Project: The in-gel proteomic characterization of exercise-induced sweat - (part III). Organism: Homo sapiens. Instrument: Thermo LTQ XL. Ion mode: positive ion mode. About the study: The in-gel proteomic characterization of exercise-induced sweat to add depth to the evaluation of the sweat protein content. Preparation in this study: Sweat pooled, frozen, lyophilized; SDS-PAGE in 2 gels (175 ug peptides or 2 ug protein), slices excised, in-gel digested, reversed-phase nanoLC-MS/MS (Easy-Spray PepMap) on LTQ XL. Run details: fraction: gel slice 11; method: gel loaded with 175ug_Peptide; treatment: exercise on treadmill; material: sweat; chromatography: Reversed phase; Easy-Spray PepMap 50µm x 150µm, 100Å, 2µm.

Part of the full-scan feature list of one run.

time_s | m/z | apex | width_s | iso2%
793 | 870.820 | 4.9e3 | 57 | -
794 | 634.803 | 7.0e3 | 94 | -
794 | 1147.695 | 5.9e3 | 78 | -
794 | 849.738 | 5.8e3 | 44 | -
797 | 854.810 | 6.9e3 | 95 | -
797 | 875.742 | 6.0e3 | 42 | -
797 | 604.842 | 4.8e3 | 28 | -
797 | 1112.737 | 3.7e3 | 28 | -
799 | 1140.728 | 6.9e3 | 40 | -
799 | 624.847 | 6.7e3 | 136 | -
799 | 354.895 | 5.0e3 | 86 | -
799 | 1038.706 | 4.7e3 | 59 | -
799 | 464.889 | 4.2e3 | 35 | -
804 | 670.773 | 6.8e3 | 43 | -
804 | 540.814 | 6.3e3 | 91 | -
804 | 812.765 | 5.9e3 | 80 | -
810 | 806.746 | 6.0e3 | 31 | -
810 | 619.806 | 5.8e3 | 83 | -
810 | 705.801 | 5.0e3 | 104 | -
810 | 985.822 | 4.3e3 | 36 | -
816 | 838.780 | 6.7e3 | 111 | -
816 | 709.815 | 6.1e3 | 93 | -
816 | 614.810 | 6.0e3 | 145 | -
816 | 797.798 | 5.8e3 | 112 | -
816 | 761.758 | 4.8e3 | 38 | -
818 | 862.762 | 6.0e3 | 42 | -
818 | 452.881 | 5.6e3 | 53 | -
818 | 846.794 | 4.8e3 | 47 | -
825 | 857.741 | 6.4e3 | 51 | -
825 | 574.842 | 5.4e3 | 52 | -
833 | 584.798 | 2.9e3 | 28 | -
835 | 859.780 | 6.3e3 | 141 | -
835 | 524.901 | 5.9e3 | 68 | -
835 | 517.844 | 5.4e3 | 44 | -
835 | 781.764 | 5.3e3 | 44 | -
835 | 902.734 | 3.6e3 | 17 | -
840 | 357.067 | 5.4e3 | 95 | -
840 | 1030.695 | 4.6e3 | 16 | -
840 | 1014.721 | 4.6e3 | 28 | -
840 | 466.871 | 3.2e3 | 32 | -
